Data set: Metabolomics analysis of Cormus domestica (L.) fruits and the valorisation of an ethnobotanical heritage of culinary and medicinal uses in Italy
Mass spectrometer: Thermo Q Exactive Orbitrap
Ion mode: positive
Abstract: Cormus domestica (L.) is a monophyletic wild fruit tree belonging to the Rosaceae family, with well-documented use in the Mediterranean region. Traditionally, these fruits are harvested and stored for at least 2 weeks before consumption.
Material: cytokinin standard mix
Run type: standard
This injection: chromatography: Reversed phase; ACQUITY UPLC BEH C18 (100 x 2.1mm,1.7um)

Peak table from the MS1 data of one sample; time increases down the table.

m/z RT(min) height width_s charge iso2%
123.0997 2.86 5.3e5 36 - -
127.0752 2.86 3.8e5 3 - -
125.9861 2.91 9.8e5 9 - -
148.9757 2.92 7.1e5 2 - -
136.9895 2.94 2.3e6 30 - -
143.0338 2.95 1.1e6 6 - -
125.9861 2.96 9.7e5 2 - -
148.9757 2.96 7.2e5 3 - -
501.1527 2.97 7.2e5 10 - -
503.1511 2.97 3.3e5 9 - -
139.0388 2.97 3.8e5 14 - -
221.1336 2.99 3.9e5 2 - -
220.0921 2.99 3.8e5 1 - -
146.1538 2.99 4.7e5 47 - -
127.0752 2.99 3.8e5 8 - -
220.1494 2.99 3.6e5 2 - -
220.0319 2.99 3.1e5 4 - -
175.0602 2.99 2.9e5 228 - -
220.1462 3.01 3.8e5 3 - -
220.0890 3.01 3.1e5 3 - -
148.9757 3.02 6.9e5 14 - -
220.1551 3.04 3.2e5 5 - -
178.1225 3.05 1.1e6 141 - -
217.1045 3.05 1.0e6 61 - -
125.9861 3.05 9.4e5 5 - -
243.0981 3.07 5.9e5 9 - -
188.0918 3.07 2.8e5 12 - -
185.0804 3.07 2.8e5 5 - -
119.0350 3.07 1.3e6 4 - -
127.0751 3.07 4.8e5 2 - -
219.6645 3.07 4.6e5 3 - -
148.0616 3.08 2.3e6 5 1 -
359.1796 3.08 6.2e5 4 - -
477.1865 3.08 6.1e5 3 - -
221.7148 3.08 5.1e5 3 - -
218.5406 3.08 5.0e5 3 - -
264.0833 3.08 4.2e5 7 - -
135.0535 3.08 3.6e5 5 - -
149.0694 3.08 3.1e5 6 - -
231.0834 3.08 5.1e5 21 - -
337.1978 3.08 4.8e5 8 - -
371.1588 3.08 3.0e5 8 - -
205.0030 3.09 3.2e5 148 - -
348.1641 3.09 2.8e5 9 - -
222.1341 3.10 1.7e6 4 1 -
125.9861 3.10 1.0e6 3 - -
206.1402 3.10 8.3e5 5 - -
127.0751 3.10 4.2e5 3 - -
224.1507 3.10 2.7e5 4 - -
119.0189 3.10 2.2e6 150 - -
143.0337 3.15 1.0e6 9 - -
125.9861 3.17 9.6e5 6 - -
368.1563 3.18 7.3e5 3 1 -
139.0388 3.19 3.1e5 8 - -
136.1120 3.23 1.1e6 59 - -
156.0420 3.23 6.9e5 60 - -
125.9861 3.25 9.9e5 3 - -
125.9861 3.28 9.8e5 3 - -
143.0337 3.29 9.5e5 1 - -
173.9847 3.31 2.1e6 2 - -
148.9758 3.31 6.1e5 8 - -
125.9861 3.33 9.9e5 1 - -
139.0389 3.34 3.2e5 7 - -
143.0337 3.35 9.5e5 2 - -
173.9848 3.38 2.3e6 3 - -
125.9861 3.39 9.7e5 4 - -
180.1019 3.39 2.9e5 28 - -
173.9847 3.41 2.2e6 2 - -
143.0338 3.41 1.0e6 5 - -
148.9758 3.42 6.3e5 7 - -
139.0388 3.43 3.3e5 7 - -
143.0337 3.45 1.1e6 8 - -
173.9847 3.46 2.4e6 4 - -
157.0834 3.46 2.1e6 49 - -
125.9861 3.46 9.5e5 4 - -
148.9758 3.46 5.9e5 5 - -
275.1101 3.47 3.0e5 14 - -
125.9861 3.49 9.2e5 2 - -
113.0596 3.50 7.6e5 346 - -
115.0365 3.51 3.7e5 52 - -
153.0520 3.53 4.4e5 43 - -
173.9847 3.53 2.4e6 3 - -
125.9861 3.53 1.1e6 7 - -
148.9758 3.54 5.4e5 5 - -
243.0475 3.54 3.1e5 27 - -
261.1307 3.55 6.3e5 22 - -
143.0337 3.58 1.0e6 5 - -
173.9847 3.60 2.3e6 4 - -
199.0575 3.60 5.6e5 31 - -
275.1100 3.63 3.6e5 12 - -
148.9757 3.64 4.8e5 3 - -
239.1487 3.64 4.0e5 29 - -
174.1487 3.64 2.9e5 41 - -
289.0893 3.65 3.1e5 10 - -
195.0653 3.65 3.0e5 13 - -
143.0702 3.70 2.9e5 370 - -
173.9847 3.71 2.4e6 2 - -
148.9757 3.72 5.3e5 2 - -
125.9861 3.73 1.0e6 5 - -
149.0232 3.78 4.6e5 79 - -
114.0913 3.79 2.1e6 62 - -
173.9847 3.80 2.4e6 11 - -
136.0732 3.80 4.5e5 42 - -
143.0337 3.80 1.1e6 7 - -
127.0753 3.80 5.2e5 41 - -
139.0389 3.80 3.2e5 26 - -
143.0337 3.85 9.6e5 2 - -
148.9758 3.85 4.9e5 6 - -
169.0855 3.87 2.0e6 6 2 -
337.1631 3.87 3.6e5 4 - -
131.1623 3.88 2.1e6 18 - -
143.0337 3.89 9.5e5 3 - -
102.9702 3.92 2.5e6 3 - -
239.0887 3.94 2.7e5 24 - -
127.0752 3.94 6.0e5 8 - -
149.0232 3.94 5.0e5 21 - -
194.0074 3.94 2.9e5 188 - -
314.1807 3.95 3.3e5 8 - -
328.1599 3.95 5.7e5 4 - -
143.0337 3.96 1.0e6 6 - -
319.1362 3.96 9.8e5 5 - -
305.1569 3.96 9.8e5 6 - -
333.1154 3.96 8.7e5 8 - -
125.0596 3.96 5.4e5 138 - -
283.2824 3.96 5.3e5 10 - -
174.1125 3.96 4.9e5 3 - -
169.0465 3.96 3.9e5 101 - -
201.1092 3.96 3.7e5 26 - -
188.1280 3.96 2.9e5 35 - -
164.1200 3.96 2.8e5 15 - -
195.0655 3.96 4.7e5 6 - -
300.2015 3.96 4.4e5 13 - -
344.1329 3.96 4.3e5 4 - -
328.2325 3.96 3.8e5 3 - -
149.0345 3.96 3.6e5 3 - -
153.0546 3.96 3.3e5 69 - -
453.1504 3.97 2.4e6 2 1 -
493.0903 3.97 1.3e6 4 - -
125.9861 3.97 1.2e6 18 - -
495.0885 3.97 5.6e5 4 - -
196.0945 3.97 5.3e5 3 - -
136.0616 3.97 4.8e5 3 - -
239.0669 3.97 4.2e5 4 - -
79.0753 3.97 3.8e5 5 - -
217.6393 3.97 3.2e5 2 - -
214.5528 3.97 3.2e5 2 - -
156.1019 3.97 3.8e5 4 - -
494.0938 3.99 3.6e5 3 - -
256.0422 3.99 3.0e5 3 - -
102.9701 4.00 2.2e6 4 - -
225.0730 4.00 3.3e5 65 - -
127.0752 4.00 6.2e5 4 - -
156.0807 4.01 9.3e5 24 - -
167.0674 4.03 5.4e5 60 - -
283.1749 4.04 3.0e5 13 - -
143.0337 4.05 8.2e5 3 - -
333.1154 4.05 7.3e5 5 - -
319.1362 4.05 6.8e5 5 - -
148.9758 4.05 4.8e5 13 - -
143.0337 4.08 9.1e5 6 - -
127.0752 4.09 6.3e5 8 - -
136.0614 4.11 1.3e6 1 - -
182.1148 4.11 3.9e5 3 - -
139.0389 4.11 3.0e5 83 - -
125.9861 4.12 1.1e6 4 - -
174.0288 4.12 5.9e5 232 - -
160.1331 4.12 3.5e5 3 - -
135.0231 4.13 3.8e5 339 - -
248.1141 4.13 2.4e6 3 1 -
220.1188 4.13 2.3e6 3 1 -
102.9702 4.13 2.2e6 2 - -
390.1171 4.13 1.7e6 3 1 -
135.9817 4.13 1.6e6 343 - -
765.2374 4.13 7.5e5 2 1 43
288.9898 4.13 7.4e5 2 - -
88.0392 4.13 7.1e5 3 - -
554.2070 4.13 4.0e5 3 - -
442.1311 4.13 3.1e5 3 - -
460.0805 4.13 2.9e5 2 - -
451.0781 4.13 2.7e5 3 - -
136.0615 4.14 2.0e6 2 - -
436.1134 4.14 4.9e5 3 - -
79.0753 4.14 4.2e5 5 - -
181.0019 4.14 3.7e5 9 - -
246.1699 4.14 3.1e5 55 - -
510.1179 4.14 2.8e5 3 - -
125.9861 4.15 1.2e6 2 - -
127.0752 4.15 6.4e5 11 - -
102.9701 4.16 2.1e6 2 - -
354.1771 4.17 7.6e5 3 - -
102.9701 4.18 2.0e6 1 - -
125.9861 4.18 1.1e6 2 - -
148.9757 4.19 3.9e5 4 - -
143.0337 4.19 8.5e5 2 - -
149.0232 4.21 4.4e5 107 - -
148.9758 4.22 4.0e5 4 - -
102.9702 4.22 2.1e6 2 - -
102.9702 4.24 2.1e6 2 - -
191.0676 4.26 6.3e5 30 - -
144.9821 4.27 3.7e5 34 - -
